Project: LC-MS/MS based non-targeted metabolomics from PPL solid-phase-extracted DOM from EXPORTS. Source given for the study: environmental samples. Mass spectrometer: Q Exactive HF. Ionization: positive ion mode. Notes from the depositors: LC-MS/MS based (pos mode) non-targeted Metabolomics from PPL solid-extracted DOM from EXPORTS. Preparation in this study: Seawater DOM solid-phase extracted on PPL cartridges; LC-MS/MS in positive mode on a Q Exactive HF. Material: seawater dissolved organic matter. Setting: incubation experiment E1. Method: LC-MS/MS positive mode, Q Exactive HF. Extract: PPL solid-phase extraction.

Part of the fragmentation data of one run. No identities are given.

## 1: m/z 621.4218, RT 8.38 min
strong (>30%): 74.097 183.162 621.419
medium (5-30%): 147.186 185.160 303.329
weak (<5%): 69.045 75.100 313.115 590.713

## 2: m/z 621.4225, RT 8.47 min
strong (>30%): 74.097 183.162
medium (5-30%): 147.186 185.159 621.420
weak (<5%): 57.071 152.970 303.311 303.343 604.598

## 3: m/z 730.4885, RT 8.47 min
strong (>30%): 74.097 183.162
medium (5-30%): 147.186 185.160 217.845 217.872
weak (<5%): 273.088 292.230 303.338 575.306

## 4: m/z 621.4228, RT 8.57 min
strong (>30%): 74.097 183.162
medium (5-30%): 185.159 217.842 217.869 303.334 621.414
weak (<5%): 70.907 75.100

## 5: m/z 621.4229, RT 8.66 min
strong (>30%): 74.097 183.162
medium (5-30%): 147.186 185.160
weak (<5%): 62.940 86.046 127.919 163.009

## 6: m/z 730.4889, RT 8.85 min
strong (>30%): 74.097 183.162
medium (5-30%): 147.186 185.158
weak (<5%): 185.143 277.095 292.228 403.290 505.067 568.754

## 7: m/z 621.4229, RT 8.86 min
strong (>30%): 74.097 183.162
medium (5-30%): 147.186 185.159 223.264
weak (<5%): 166.114 303.233

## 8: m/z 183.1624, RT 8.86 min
strong (>30%): 74.097 113.964
medium (5-30%): 57.071 72.938 131.975 141.959 155.085 159.946 159.969
weak (<5%): 81.070

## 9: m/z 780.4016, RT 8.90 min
strong (>30%): 74.097
medium (5-30%): 57.071 69.034 88.888 303.311 303.347 504.160

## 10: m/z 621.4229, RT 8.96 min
strong (>30%): 74.097 183.162
medium (5-30%): 147.186 185.160
weak (<5%): 57.071 76.970 243.728 246.051 513.595 537.851

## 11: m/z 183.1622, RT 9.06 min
strong (>30%): 105.034
medium (5-30%): 74.097 113.964
weak (<5%): 57.071 72.938 95.050 131.975 159.969

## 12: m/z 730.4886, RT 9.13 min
strong (>30%): 74.097 183.162
medium (5-30%): 147.185 185.160 218.128 292.228
weak (<5%): 303.309 303.343 401.292 434.529

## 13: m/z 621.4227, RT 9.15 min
strong (>30%): 74.097 183.162
medium (5-30%): 147.185 185.159
weak (<5%): 57.071 137.063 157.961 221.262 221.282

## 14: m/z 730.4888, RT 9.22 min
strong (>30%): 74.097 183.162
medium (5-30%): 147.185 185.158 218.130
weak (<5%): 80.925 274.936 303.313 533.057

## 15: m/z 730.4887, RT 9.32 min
strong (>30%): 74.097 183.162
medium (5-30%): 147.185 185.159 218.112 218.138 292.229
weak (<5%): 401.294 543.224 589.877

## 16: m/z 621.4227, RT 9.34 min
strong (>30%): 74.097 183.162
medium (5-30%): 147.186 185.159 222.123
weak (<5%): 359.905 370.236 390.255 621.424

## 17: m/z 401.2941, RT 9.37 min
strong (>30%): 74.097
medium (5-30%): 183.161 221.016 343.131
weak (<5%): 57.071 68.050 80.948 109.101 133.102 323.727

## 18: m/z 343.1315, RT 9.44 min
strong (>30%): 343.131
medium (5-30%): 74.097 81.071 95.016 95.086 107.086 143.086 171.117 218.890 325.180

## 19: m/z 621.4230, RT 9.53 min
strong (>30%): 74.097 183.162
medium (5-30%): 147.185 185.160
weak (<5%): 57.062 57.071 106.970 140.916 225.198

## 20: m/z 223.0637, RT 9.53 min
strong (>30%): 57.070 69.070 81.070 83.086 95.086 107.086 109.101 121.101 195.116 223.063

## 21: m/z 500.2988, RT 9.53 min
strong (>30%): 74.097
medium (5-30%): 57.071 115.076
weak (<5%): 369.194

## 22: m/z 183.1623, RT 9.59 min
strong (>30%): 74.097
medium (5-30%): 57.071 105.034 113.964 118.968 131.974 137.002 159.969
weak (<5%): 118.991 155.085

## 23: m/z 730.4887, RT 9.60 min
strong (>30%): 74.097 183.162
medium (5-30%): 147.186 185.159 218.119
weak (<5%): 57.070 292.228 303.315 401.296 642.683

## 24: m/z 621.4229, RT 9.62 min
strong (>30%): 74.097 183.162
medium (5-30%): 147.186 185.159 219.043 621.416
weak (<5%): 65.980 75.101 272.049 303.325

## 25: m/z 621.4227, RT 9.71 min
strong (>30%): 74.097 183.163
medium (5-30%): 147.185 185.159 621.421
weak (<5%): 76.891 100.046

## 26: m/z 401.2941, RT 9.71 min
strong (>30%): 74.097
medium (5-30%): 80.949 183.163 343.130
weak (<5%): 57.071 69.070 121.065 147.186 373.454 379.889

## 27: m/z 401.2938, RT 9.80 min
strong (>30%): 74.097
medium (5-30%): 57.071 80.948 183.162 217.852 343.131 401.289
weak (<5%): 145.101 147.187 157.101

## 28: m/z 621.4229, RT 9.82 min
strong (>30%): 74.097 183.162
medium (5-30%): 147.186 185.159 219.085 219.108 621.419
weak (<5%): 57.071 231.164 350.352

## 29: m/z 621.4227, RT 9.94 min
strong (>30%): 74.097 183.162
medium (5-30%): 147.185 185.160 217.828 621.416
weak (<5%): 57.071 190.824 234.230 303.317

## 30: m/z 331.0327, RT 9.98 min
strong (>30%): 105.034
medium (5-30%): 59.076 69.071 83.086 109.101 121.102 252.986 303.321 313.023 316.195

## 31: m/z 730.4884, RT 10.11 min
strong (>30%): 74.097 183.162
medium (5-30%): 147.185 185.160 222.221
weak (<5%): 57.071 89.060 292.229 294.225 403.291

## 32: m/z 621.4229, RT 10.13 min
strong (>30%): 74.097 183.162
medium (5-30%): 147.186 185.159
weak (<5%): 165.148 271.760 375.299 457.359 546.864 621.414

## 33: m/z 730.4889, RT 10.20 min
strong (>30%): 74.097 183.162
medium (5-30%): 147.185 185.159 218.135
weak (<5%): 157.117 199.875 292.230 303.305 303.341

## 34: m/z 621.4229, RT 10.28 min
strong (>30%): 74.097 183.162
medium (5-30%): 147.186 185.160 220.028 621.418
weak (<5%): 240.192 366.941

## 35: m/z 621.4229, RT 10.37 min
strong (>30%): 74.097 183.162
medium (5-30%): 147.186 185.159
weak (<5%): 220.026 220.051

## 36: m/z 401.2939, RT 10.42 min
strong (>30%): 74.097
medium (5-30%): 183.162 217.982 343.131 343.222
weak (<5%): 57.070 80.948 147.186 303.340

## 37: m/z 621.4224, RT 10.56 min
strong (>30%): 74.097 183.162
medium (5-30%): 147.186 185.159
weak (<5%): 218.895

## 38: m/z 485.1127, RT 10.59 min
strong (>30%): 485.112
medium (5-30%): 74.097 80.949 104.907 120.142 217.759 303.345

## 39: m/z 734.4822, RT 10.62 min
strong (>30%): 74.097 183.162 185.159
medium (5-30%): 147.186
weak (<5%): 57.071 75.100 80.948 216.961 294.225 403.292

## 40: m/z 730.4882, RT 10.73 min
strong (>30%): 74.097 183.162
medium (5-30%): 147.186 185.160 217.251
weak (<5%): 57.070 292.228 303.323 605.419 650.447

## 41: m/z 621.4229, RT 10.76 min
strong (>30%): 74.097 183.162
medium (5-30%): 147.186 185.159

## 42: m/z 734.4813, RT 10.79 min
strong (>30%): 74.097 183.162 185.160
medium (5-30%): 147.185
weak (<5%): 294.223

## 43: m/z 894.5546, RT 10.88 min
strong (>30%): 74.097 183.162 185.159
medium (5-30%): 147.186 216.881 292.228 401.294 403.291 405.286
weak (<5%): 294.224

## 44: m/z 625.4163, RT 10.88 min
strong (>30%): 74.097 185.159
medium (5-30%): 147.186 183.162
weak (<5%): 75.100 171.013

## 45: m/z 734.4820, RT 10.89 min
strong (>30%): 74.097 183.162 185.159
medium (5-30%): 147.186
weak (<5%): 75.101 184.166 186.162 294.225

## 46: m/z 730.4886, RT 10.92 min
strong (>30%): 74.097 183.162
medium (5-30%): 147.186 185.159
weak (<5%): 292.228 403.293

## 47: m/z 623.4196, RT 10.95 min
strong (>30%): 74.097 183.162
medium (5-30%): 147.186 185.159
weak (<5%): 75.100

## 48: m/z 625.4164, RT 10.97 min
strong (>30%): 74.097 185.160
medium (5-30%): 147.185 171.014 183.162
weak (<5%): 75.100 303.330

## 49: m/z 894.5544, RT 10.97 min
strong (>30%): 74.097 183.162
medium (5-30%): 147.186 185.159 292.229 294.226 401.293 403.292
weak (<5%): 184.167 405.289

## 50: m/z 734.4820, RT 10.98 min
strong (>30%): 74.097 183.162 185.159
medium (5-30%): 147.186
weak (<5%): 57.071 75.100 142.159 184.165 218.781 294.227

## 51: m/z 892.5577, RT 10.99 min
strong (>30%): 74.097 183.162
medium (5-30%): 147.186 185.160 292.228 401.294 403.290
weak (<5%): 183.135 294.226

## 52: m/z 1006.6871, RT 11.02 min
strong (>30%): 74.097
medium (5-30%): 386.272 459.362
weak (<5%): 183.162 185.160

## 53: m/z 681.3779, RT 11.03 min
strong (>30%): 74.097
medium (5-30%): 75.100 132.055 134.052 183.162 205.145
weak (<5%): 57.071 241.121 243.118 352.183

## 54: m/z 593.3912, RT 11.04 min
strong (>30%): 74.097 183.162
medium (5-30%): 147.185 185.158 310.310
weak (<5%): 158.121 174.209 238.138 369.391 412.969

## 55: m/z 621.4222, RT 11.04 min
strong (>30%): 74.097 183.162
medium (5-30%): 147.186 185.159

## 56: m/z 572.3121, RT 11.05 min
strong (>30%): 74.097 132.055 134.052
medium (5-30%): 75.100 96.079 183.162 185.160 205.144 218.894 243.117

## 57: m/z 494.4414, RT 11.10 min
strong (>30%): 74.097
medium (5-30%): 57.071
weak (<5%): 65.058 77.087 106.953

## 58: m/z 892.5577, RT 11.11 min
strong (>30%): 74.097 183.162
medium (5-30%): 147.185 185.159 217.860 292.227 401.295 403.288
weak (<5%): 72.939 303.334

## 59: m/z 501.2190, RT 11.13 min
strong (>30%): 74.097
medium (5-30%): 218.969
weak (<5%): 99.875 158.188 172.793

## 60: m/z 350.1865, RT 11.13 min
strong (>30%): 74.097 132.055
medium (5-30%): 96.079 155.190 303.323
weak (<5%): 237.933

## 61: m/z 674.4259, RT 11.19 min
strong (>30%): 74.097 183.162
medium (5-30%): 147.186 185.160 189.112 213.113 227.127
weak (<5%): 90.127 281.203 303.334

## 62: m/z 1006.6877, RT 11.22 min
strong (>30%): 74.097
medium (5-30%): 386.271 459.361
weak (<5%): 75.101

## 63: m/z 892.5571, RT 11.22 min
strong (>30%): 74.097 183.162
medium (5-30%): 147.186 185.160 217.856 292.229 303.314 312.122 401.292 403.292

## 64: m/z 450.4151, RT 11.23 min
strong (>30%): 74.097
medium (5-30%): 57.071 303.330
weak (<5%): 89.060 90.050

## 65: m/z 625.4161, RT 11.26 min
strong (>30%): 74.097 185.159
medium (5-30%): 147.185 171.014 183.162 303.330
weak (<5%): 127.959 155.019 228.034 538.071

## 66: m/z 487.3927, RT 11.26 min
strong (>30%): 74.097
medium (5-30%): 57.071

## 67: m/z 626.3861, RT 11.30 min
strong (>30%): 74.097 335.165
medium (5-30%): 57.071 71.080 223.973 289.990 408.252 473.344 546.757

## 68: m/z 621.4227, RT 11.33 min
strong (>30%): 74.097 183.162
medium (5-30%): 147.186 185.159 217.253 621.420
weak (<5%): 170.156 291.257 303.323 320.157

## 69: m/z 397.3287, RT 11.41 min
strong (>30%): 397.329
medium (5-30%): 74.097 80.948 217.766 339.158 357.147
weak (<5%): 142.939 303.316

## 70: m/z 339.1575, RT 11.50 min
strong (>30%): 142.939 216.860 339.156
medium (5-30%): 303.314 303.348

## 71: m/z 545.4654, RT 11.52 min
strong (>30%): 545.469
medium (5-30%): 216.980 513.438
weak (<5%): 74.097 166.001 179.914 229.274 262.112 264.196 303.319

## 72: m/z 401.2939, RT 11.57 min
strong (>30%): 74.097
medium (5-30%): 80.948 183.162 303.320
weak (<5%): 121.126 122.986 129.987 147.185 246.170

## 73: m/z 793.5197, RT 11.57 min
strong (>30%): 74.097 335.165
medium (5-30%): 376.190
weak (<5%): 107.067 125.845 230.182 257.127 351.822 357.144 408.256

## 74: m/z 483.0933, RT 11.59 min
strong (>30%): 357.147
medium (5-30%): 80.948 398.176
weak (<5%): 89.076 138.917 272.226 303.327 476.345

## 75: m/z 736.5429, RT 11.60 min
strong (>30%): 74.097
medium (5-30%): 57.071 357.147 439.203 495.265 551.327
weak (<5%): 211.247 303.327 478.134 607.382

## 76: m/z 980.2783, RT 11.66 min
strong (>30%): 73.047 91.058 167.055 225.043 239.095 285.009 299.062 355.070 359.028
medium (5-30%): 344.977

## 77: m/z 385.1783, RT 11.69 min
strong (>30%): 385.178
medium (5-30%): 160.125 219.128
weak (<5%): 167.106

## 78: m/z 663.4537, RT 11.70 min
strong (>30%): 327.078 383.141 439.204 495.266 551.328
medium (5-30%): 57.071 607.395
weak (<5%): 55.028 55.031 495.182

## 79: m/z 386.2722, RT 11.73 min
strong (>30%): 74.097
medium (5-30%): 57.071
weak (<5%): 235.993

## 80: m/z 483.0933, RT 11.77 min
strong (>30%): 357.147
medium (5-30%): 80.948
weak (<5%): 77.098 90.977 126.154 277.803 336.766 442.301

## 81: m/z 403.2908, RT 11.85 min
strong (>30%): 74.097
medium (5-30%): 57.071 80.949 82.945 90.977 183.163 303.319 373.147
weak (<5%): 73.972 261.821

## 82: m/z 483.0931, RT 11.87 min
strong (>30%): 357.147
medium (5-30%): 80.948 217.092 217.117 303.326
weak (<5%): 82.946 89.060 101.035 117.009 218.822

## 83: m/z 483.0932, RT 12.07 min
strong (>30%): 357.147
medium (5-30%): 80.948 303.333
weak (<5%): 90.977 133.086 190.020 357.197 398.165 408.743

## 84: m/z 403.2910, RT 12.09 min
strong (>30%): 74.097
medium (5-30%): 80.948 82.945 90.977 129.988 183.161 395.294
weak (<5%): 62.982 268.904 303.339

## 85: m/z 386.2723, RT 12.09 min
strong (>30%): 74.097
medium (5-30%): 57.071
weak (<5%): 96.944

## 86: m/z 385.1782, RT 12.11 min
strong (>30%): 385.180
medium (5-30%): 74.097 303.328
weak (<5%): 93.049

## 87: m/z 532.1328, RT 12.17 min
strong (>30%): 357.147
medium (5-30%): 74.097
weak (<5%): 50.953 62.983 82.104 90.093 92.036 101.016 159.813 398.173

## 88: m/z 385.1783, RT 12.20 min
strong (>30%): 385.180
medium (5-30%): 74.097 216.920 303.336
weak (<5%): 147.115 183.855 261.794 287.304

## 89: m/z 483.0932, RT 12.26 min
strong (>30%): 357.147
medium (5-30%): 80.948 357.198
weak (<5%): 56.953 82.946 90.977 303.314 303.346 398.174 415.104

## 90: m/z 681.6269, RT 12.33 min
strong (>30%): 74.097 681.627
medium (5-30%): 57.071 142.159
weak (<5%): 209.014

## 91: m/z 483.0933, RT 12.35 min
strong (>30%): 357.147
medium (5-30%): 80.948 90.977
weak (<5%): 90.947 303.335 398.173

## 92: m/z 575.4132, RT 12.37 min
strong (>30%): 575.413
medium (5-30%): 74.097 94.931 129.987 371.165

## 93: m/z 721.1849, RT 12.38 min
strong (>30%): 721.183
medium (5-30%): 74.097 80.949 115.024 129.987 190.099 270.914 303.322 487.706
weak (<5%): 558.277

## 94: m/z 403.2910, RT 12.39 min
strong (>30%): 74.097
medium (5-30%): 80.948 82.945 90.977 147.186 183.162
weak (<5%): 72.103 89.896 163.819

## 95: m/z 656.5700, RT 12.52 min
strong (>30%): 375.299 656.570
medium (5-30%): 72.951 74.097 80.949 457.377
weak (<5%): 90.977 176.991 437.152 479.757

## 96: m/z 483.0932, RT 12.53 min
strong (>30%): 357.147
medium (5-30%): 80.948 218.917 303.335 321.363 357.100 398.175
weak (<5%): 82.945 277.839 369.816

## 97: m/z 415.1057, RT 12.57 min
strong (>30%): 80.948 357.147
medium (5-30%): 82.945 90.977
weak (<5%): 73.047 73.959 206.020 279.001

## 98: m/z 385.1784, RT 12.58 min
strong (>30%): 385.180
medium (5-30%): 73.960 74.097 115.995 118.102 132.005 181.189 186.986 312.193

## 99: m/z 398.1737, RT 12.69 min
strong (>30%): 357.147
medium (5-30%): 64.936 86.087 217.013 217.039 303.320 353.932 398.176

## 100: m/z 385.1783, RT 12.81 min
strong (>30%): 218.036 385.179
medium (5-30%): 66.984 80.949 218.010 303.325 355.301
